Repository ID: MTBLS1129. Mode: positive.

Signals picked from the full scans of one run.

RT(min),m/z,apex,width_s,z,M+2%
3.78,761.913,4.9e3,3,-,-
3.78,633.666,4.6e3,2,3,-
3.78,761.744,4.2e3,3,3,-
3.78,914.499,3.3e3,3,-,-
3.78,762.247,3.2e3,3,-,-
3.78,914.698,2.5e3,2,-,-
3.78,168.023,2.7e3,85,-,-
3.79,385.147,8.8e3,2,1,-
3.79,401.113,2.7e3,2,-,-
3.79,554.447,2.5e3,3,-,-
3.79,554.280,2.5e3,3,3,-
3.80,664.935,3.7e3,2,-,-
3.80,665.136,3.6e3,3,-,-
3.80,665.336,2.9e3,3,-,-
3.80,283.106,1.5e4,2,-,-
3.80,129.979,3.3e3,133,-,-
3.82,562.357,2.0e4,2,1,-
3.82,239.969,9.8e3,3,-,-
3.82,508.325,5.5e3,2,1,-
3.82,759.571,4.8e3,26,-,-
3.82,732.555,2.8e3,13,-,-
3.82,726.461,2.7e3,2,-,-
3.82,544.345,2.5e3,2,-,-
3.83,782.565,4.4e3,11,-,-
3.83,204.175,4.3e3,2,-,-
3.83,702.441,3.8e3,6,1,-
3.83,282.907,3.7e3,3,-,-
3.83,430.328,3.3e3,2,-,-
3.83,787.598,3.2e3,5,-,-
3.84,770.427,2.0e4,4,1,-
3.84,758.567,1.3e4,23,-,-
3.84,398.760,4.4e3,23,2,-
3.84,315.177,4.3e3,3,-,-
3.84,478.326,3.0e3,27,-,-
3.84,608.751,2.8e3,2,2,-
3.86,754.438,4.4e3,3,-,-
3.86,320.671,1.4e4,3,2,-
3.86,736.603,1.0e4,2,-,-
3.87,386.711,1.7e4,3,2,-
3.87,756.946,1.2e4,3,-,-
3.87,716.730,8.4e3,2,-,-
3.87,558.605,7.0e3,2,-,-
3.87,409.713,5.3e3,3,2,-
3.87,576.930,5.2e3,2,-,-
3.87,739.489,3.6e3,3,-,-
3.87,598.356,2.9e3,3,-,-
3.87,482.308,3.0e3,2,-,-
3.91,118.064,6.5e3,8,-,-
3.91,524.355,3.8e3,2,-,-
3.91,686.452,2.8e3,1,-,-
3.91,726.437,2.0e4,2,1,-
3.91,560.379,1.7e4,2,1,-
3.91,542.367,7.1e3,3,1,-
3.91,546.363,4.1e3,2,-,-
3.91,400.271,2.5e3,27,-,-
3.93,780.552,3.1e3,11,1,-
3.95,760.581,1.7e4,23,1,-
3.95,782.565,6.8e3,13,1,-
3.95,399.769,5.0e3,27,-,-
3.95,274.965,2.7e3,6,-,-
3.95,703.573,3.4e3,10,-,-
3.95,724.527,3.3e3,14,-,-
3.96,732.452,7.0e3,3,-,-
3.96,415.168,4.4e3,2,-,-
3.96,784.582,5.7e3,23,-,-
3.96,754.422,4.1e3,3,-,-
3.97,739.433,2.6e3,3,-,-
3.97,787.601,4.4e3,11,-,-
3.97,808.583,3.8e3,14,-,-
3.97,780.552,3.1e3,11,-,-
3.98,841.448,3.5e3,2,-,-
3.99,710.862,2.5e3,3,-,-
3.99,786.599,1.1e4,17,-,-
3.99,752.416,4.0e3,3,-,-
3.99,634.835,3.2e3,2,-,-
3.99,744.550,3.0e3,3,-,-
3.99,634.585,2.9e3,2,2,-
3.99,806.575,2.7e3,6,-,-
4.00,810.598,4.9e3,17,1,-
4.00,728.419,4.7e3,2,-,-
4.00,788.613,2.8e3,5,-,-
4.00,714.710,3.7e3,2,-,-
4.00,841.169,2.8e3,3,-,-
4.01,540.353,1.6e4,2,1,-
4.01,740.399,1.2e4,2,-,-
4.01,522.342,1.1e4,2,1,-
4.01,708.447,3.7e3,2,-,-
4.01,299.102,3.5e3,3,-,-
4.01,101.951,7.8e3,2,-,-
4.02,412.777,3.5e3,26,2,-
4.03,934.258,3.1e3,2,-,-
4.03,257.975,5.6e3,12,-,-
4.03,576.569,2.9e3,2,-,-
4.04,754.431,2.1e4,2,1,-
4.04,574.358,5.9e3,2,1,-
4.04,544.347,3.9e3,2,-,-
4.04,586.363,3.6e3,2,-,-
4.04,585.572,3.1e3,2,-,-
4.04,716.199,3.0e3,2,-,-
4.04,585.172,2.9e3,2,-,-
4.04,727.204,2.6e3,2,2,-
4.04,717.454,2.6e3,7,-,-
4.04,594.178,4.9e3,2,-,-
4.04,595.174,3.5e3,2,-,-
4.04,585.371,3.3e3,2,-,-
4.05,805.196,3.9e3,2,-,-
4.05,594.378,3.4e3,2,-,-
4.05,595.368,3.3e3,1,-,-
4.05,593.976,3.2e3,2,-,-
4.05,738.214,3.1e3,2,2,-
4.05,414.334,2.7e3,2,-,-
4.05,602.984,5.1e3,2,-,-
4.05,603.184,4.9e3,2,-,-
4.05,603.973,4.6e3,2,-,-
4.05,602.781,3.2e3,2,-,-
4.05,805.446,2.9e3,2,-,-
4.05,992.948,2.9e3,2,-,-
4.05,603.773,2.8e3,2,-,-
4.05,594.968,2.6e3,2,-,-
4.06,749.471,4.0e3,3,-,-
4.06,604.177,2.8e3,2,-,-
4.06,612.189,2.6e3,2,-,-
4.06,611.788,5.8e3,2,-,-
4.06,612.778,5.1e3,2,-,-
4.06,611.989,5.0e3,2,-,-
4.06,760.226,4.1e3,2,-,-
4.06,612.980,4.1e3,2,-,-
4.06,611.586,3.9e3,2,-,-
4.06,771.482,3.8e3,2,-,-
4.06,749.216,3.6e3,3,-,-
4.06,620.993,3.4e3,2,-,-
4.06,612.576,3.4e3,2,-,-
4.06,759.976,2.7e3,3,-,-
4.07,620.595,6.4e3,2,-,-
4.07,620.795,5.3e3,2,-,-
4.07,621.582,5.2e3,2,1,-
4.07,620.391,4.4e3,2,-,-
4.07,621.784,4.0e3,2,-,-
4.07,771.231,3.7e3,3,-,-
4.07,621.383,3.7e3,2,-,-
4.07,772.471,3.4e3,2,-,-
4.07,781.986,2.9e3,2,-,-
4.07,629.399,6.4e3,2,-,-
4.07,629.598,5.6e3,2,-,-
4.07,630.389,5.1e3,2,-,-
4.07,630.589,4.6e3,2,-,-
4.07,782.238,4.5e3,2,-,-
4.07,629.199,4.3e3,2,-,-
4.07,629.801,3.6e3,2,-,-
4.08,639.398,4.5e3,2,-,-
4.08,638.607,4.0e3,2,-,-
4.08,630.190,3.6e3,2,-,-
4.08,794.232,2.9e3,2,2,-
4.08,639.598,2.6e3,2,-,-
4.08,638.202,6.6e3,3,-,-
4.08,639.193,5.8e3,3,1,-
4.08,638.405,5.4e3,2,-,-
4.08,648.002,5.4e3,2,1,-
4.08,793.244,5.2e3,3,2,-
4.08,638.003,4.0e3,2,-,-
4.08,647.803,3.8e3,2,-,-
4.08,638.997,3.5e3,2,-,-
4.08,792.993,3.4e3,2,2,-
4.08,535.667,2.5e3,2,-,-
4.09,647.009,7.8e3,2,-,-
4.09,647.210,6.9e3,2,-,-
4.09,528.353,5.4e3,2,-,-
4.09,657.010,4.9e3,2,-,-
4.09,646.806,4.4e3,2,-,-
4.09,656.217,4.4e3,2,-,-
4.09,804.253,4.3e3,3,2,-
4.09,648.200,4.2e3,2,1,-
4.09,647.409,4.2e3,2,-,-
4.09,510.343,3.5e3,2,-,-
4.09,803.999,2.9e3,2,2,-
4.09,805.493,2.9e3,2,-,-
4.09,543.005,2.8e3,2,-,-
4.09,546.363,2.8e3,1,-,-
4.09,542.181,2.6e3,2,-,-
4.09,648.402,2.6e3,2,-,-
4.09,655.816,7.3e3,2,-,-
4.09,656.805,6.5e3,2,-,-
4.09,656.018,6.2e3,2,-,-
4.09,257.975,5.1e3,11,-,-
4.09,508.325,4.3e3,2,-,-
4.09,740.397,4.3e3,2,-,-
4.09,815.257,4.2e3,2,2,-
4.09,656.606,3.6e3,2,-,-
4.09,666.013,3.6e3,2,-,-
4.09,549.522,3.4e3,2,-,-
4.09,544.346,3.1e3,2,-,-
4.09,550.344,2.8e3,2,-,-
4.09,550.174,2.7e3,2,-,-
4.09,815.007,2.6e3,2,2,-
4.10,664.620,6.9e3,2,-,-
4.10,664.819,5.7e3,2,-,-
4.10,665.612,4.8e3,2,-,-
4.10,557.681,4.6e3,2,-,-
4.10,665.023,3.9e3,2,-,-
4.10,655.614,3.8e3,2,-,-
4.10,549.684,3.7e3,2,-,-
4.10,556.857,3.3e3,2,3,-
4.10,826.011,2.9e3,2,2,-
4.10,556.687,2.8e3,1,3,-
4.10,816.502,2.5e3,2,-,-
4.10,673.625,6.5e3,2,-,-
4.10,673.424,6.4e3,2,-,-
4.10,564.197,4.7e3,2,3,-
4.10,837.271,4.7e3,2,2,-
4.10,674.413,4.6e3,2,1,-
4.10,674.614,4.5e3,2,-,-
4.10,838.516,4.2e3,2,-,-
4.10,664.419,4.0e3,2,-,-
4.10,673.223,3.8e3,2,-,-
4.10,826.270,3.6e3,3,2,-
4.10,219.896,3.6e3,37,-,-
4.10,665.411,3.6e3,2,-,-
4.10,788.610,3.4e3,7,-,-
4.10,674.217,3.4e3,2,-,-
4.10,557.512,2.9e3,2,3,-
4.10,837.015,2.8e3,3,2,-
4.10,566.017,2.8e3,2,-,-
4.10,674.815,2.7e3,2,-,-
4.10,838.758,2.6e3,2,-,-
4.10,565.846,2.5e3,2,-,-
4.11,682.228,6.2e3,3,-,-
4.11,682.429,5.2e3,2,-,-
4.11,571.532,5.1e3,2,-,-
4.11,565.015,4.6e3,2,3,-
4.11,848.278,4.2e3,2,-,-
4.11,572.190,3.9e3,2,3,-
4.11,683.421,3.8e3,2,-,-
4.11,682.631,3.5e3,2,-,-
4.11,673.825,3.5e3,2,-,-
4.11,564.852,3.3e3,1,3,-
4.11,571.362,3.3e3,1,3,-
4.11,682.029,3.2e3,2,-,-
4.11,848.027,3.0e3,3,2,-
4.11,274.965,2.5e3,14,-,-
4.12,579.693,5.6e3,2,3,-
4.12,692.026,5.6e3,2,-,-
4.12,683.218,5.3e3,3,1,-
4.12,572.355,4.5e3,2,3,-
4.12,692.228,3.8e3,2,-,-
4.12,683.023,3.4e3,2,-,-
4.12,573.185,3.3e3,2,-,-
4.12,860.524,3.0e3,1,-,-
4.12,578.702,2.9e3,2,3,-
4.12,859.035,2.6e3,2,2,-
4.12,691.033,5.9e3,2,-,-
4.12,691.236,5.3e3,2,-,-
4.12,699.843,5.1e3,2,-,-
4.12,578.870,4.6e3,2,3,-
4.12,859.285,3.8e3,2,2,-
4.12,870.289,3.6e3,2,2,-
4.12,586.865,3.5e3,2,3,-
4.12,690.836,3.1e3,2,-,-
4.12,700.243,3.0e3,2,-,-
4.12,691.430,2.9e3,2,-,-
4.12,586.041,2.9e3,2,3,-
4.13,587.033,5.7e3,2,-,-
4.13,586.207,5.3e3,2,3,-
4.13,593.713,5.0e3,2,-,-
4.13,700.046,4.5e3,2,-,-
4.13,296.118,4.4e3,2,-,-
4.13,870.545,3.7e3,2,-,-
4.13,700.833,3.6e3,2,-,-
4.13,282.907,3.5e3,3,-,-
4.13,881.294,3.2e3,3,-,-
4.13,579.530,3.2e3,2,3,-
4.13,587.366,3.0e3,2,2,-
4.13,595.199,2.8e3,2,-,-
4.13,699.637,2.5e3,2,-,-
4.13,748.481,1.9e4,3,1,-
4.13,299.111,7.1e3,2,-,-
4.13,593.548,5.3e3,2,-,-
4.13,594.369,5.2e3,2,3,-
4.13,601.707,4.9e3,2,3,-
4.13,708.845,4.7e3,2,-,-
4.13,708.644,4.6e3,2,-,-
4.13,770.461,4.4e3,2,-,-
4.13,590.392,4.2e3,3,-,-
4.13,709.635,4.1e3,2,-,-
4.13,594.204,4.0e3,2,3,-
4.13,709.836,3.6e3,2,-,-
4.13,601.542,3.4e3,2,3,-
4.13,709.048,3.1e3,2,-,-
4.13,600.715,2.9e3,2,3,-
4.13,717.854,2.8e3,2,-,-
4.13,718.243,2.6e3,2,-,-
4.13,602.536,2.5e3,2,-,-
4.14,600.883,4.8e3,2,3,-
4.14,717.652,4.1e3,2,-,-
4.14,378.713,4.0e3,2,-,-
4.14,892.297,3.3e3,3,-,-
4.14,602.702,3.0e3,2,-,-
4.14,609.872,2.9e3,2,-,-
4.14,903.560,2.8e3,3,-,-
4.14,903.310,2.8e3,1,2,-
4.14,892.559,2.6e3,2,-,-
4.14,724.482,4.7e3,3,-,-
4.14,608.219,4.6e3,2,3,-
4.14,726.253,3.5e3,2,-,-
4.14,740.730,3.4e3,2,-,-
4.14,608.875,3.3e3,2,3,-
4.14,608.057,2.8e3,2,3,-
4.14,605.555,2.6e3,2,-,-
4.14,736.054,2.5e3,2,-,-
4.15,609.045,5.0e3,3,3,-
4.15,615.556,4.3e3,2,3,-
4.15,616.380,4.2e3,2,3,-
4.15,615.723,4.0e3,2,2,-
4.15,743.866,3.9e3,2,-,-
4.15,727.249,3.9e3,1,-,-
4.15,623.720,3.8e3,2,2,-
4.15,825.436,3.8e3,2,-,-
4.15,616.550,3.4e3,2,-,-
4.15,617.210,3.3e3,2,-,-
4.15,735.062,3.2e3,2,-,-
4.15,735.263,3.1e3,2,-,-
4.15,735.464,2.9e3,4,-,-
4.15,785.590,2.6e3,2,-,-
4.15,623.064,3.9e3,2,-,-
4.15,622.898,3.6e3,1,3,-
4.15,630.233,3.5e3,2,3,-
4.15,630.400,3.1e3,2,-,-
4.15,126.993,2.7e3,2,-,-
4.16,631.228,3.2e3,2,-,-
4.16,282.903,3.4e3,2,-,-
4.16,645.733,3.3e3,2,-,-
4.16,631.065,3.0e3,2,-,-
4.16,375.234,3.0e3,2,-,-
4.16,823.409,2.7e3,3,-,-
4.16,638.395,2.5e3,2,3,-
4.17,800.409,2.7e3,2,-,-
4.17,645.900,2.7e3,2,-,-
4.17,658.415,2.0e4,3,1,13
4.17,738.932,2.0e4,2,-,-
4.17,684.431,1.3e4,3,1,-
4.17,558.917,1.3e4,2,-,-
4.17,482.309,1.2e4,3,1,-
4.17,522.575,1.2e4,2,-,-
4.17,464.300,5.3e3,3,-,-
4.17,377.706,5.2e3,2,2,-
4.17,576.371,4.6e3,3,-,-
4.17,640.405,4.4e3,3,-,-
4.18,730.430,3.3e3,2,-,-
4.19,732.452,1.0e4,2,-,-
4.20,213.146,3.4e3,3,-,-
4.20,702.438,5.2e3,3,1,-
4.21,471.183,1.0e4,2,-,-
4.21,118.064,7.0e3,14,-,-
4.22,261.110,7.3e3,3,-,-
4.23,118.121,7.1e3,2,-,-
4.23,357.136,4.4e3,3,-,-
4.23,226.178,2.9e3,2,-,-
4.25,627.531,2.5e3,5,-,-
4.25,307.180,7.9e3,3,1,-
4.25,282.907,3.8e3,7,-,-
4.26,722.406,3.4e3,2,-,-
4.26,314.135,5.4e3,3,-,-
4.26,700.424,2.5e3,2,-,-
4.27,356.076,2.9e3,2,-,-
4.27,237.002,2.7e3,2,-,-
4.27,479.141,1.9e4,3,1,106
4.27,290.073,9.8e3,3,1,46
4.28,439.160,4.7e3,3,-,-
4.28,724.423,1.3e4,2,1,-
4.28,544.347,8.5e3,2,1,-
4.29,732.454,6.8e3,3,1,-
4.29,734.464,2.5e3,5,-,-
4.30,202.216,9.3e3,3,-,-
4.31,714.441,6.5e3,2,1,-
4.31,245.135,4.5e3,3,-,-
4.31,556.347,3.3e3,2,-,-
4.32,163.075,2.9e3,3,-,-
4.33,282.903,3.6e3,7,-,-
4.33,732.486,2.7e3,2,-,-
4.34,221.160,2.6e3,2,-,-
4.35,262.236,5.9e3,3,-,-
4.37,717.080,1.5e4,2,-,-
4.37,558.791,1.1e4,2,-,-
4.37,540.352,4.2e3,3,1,-
4.37,722.466,3.8e3,3,-,-
4.37,684.430,2.9e3,2,-,-
4.37,754.414,1.2e4,2,1,-
4.39,245.138,8.4e3,4,-,-
4.39,323.081,3.1e3,3,-,-
4.40,163.075,4.4e3,3,-,-
4.40,226.215,2.7e3,3,-,-
4.40,239.969,9.7e3,3,-,-
4.40,118.064,8.5e3,11,-,-
4.40,245.135,7.9e3,3,-,-
4.40,572.379,5.9e3,3,-,-
4.40,246.151,4.2e3,3,-,-
4.41,752.454,6.4e3,2,1,-
4.41,754.471,3.8e3,2,-,-
4.41,732.488,1.1e4,2,1,19
4.41,574.396,3.7e3,3,-,-
4.41,216.950,3.1e3,218,-,-
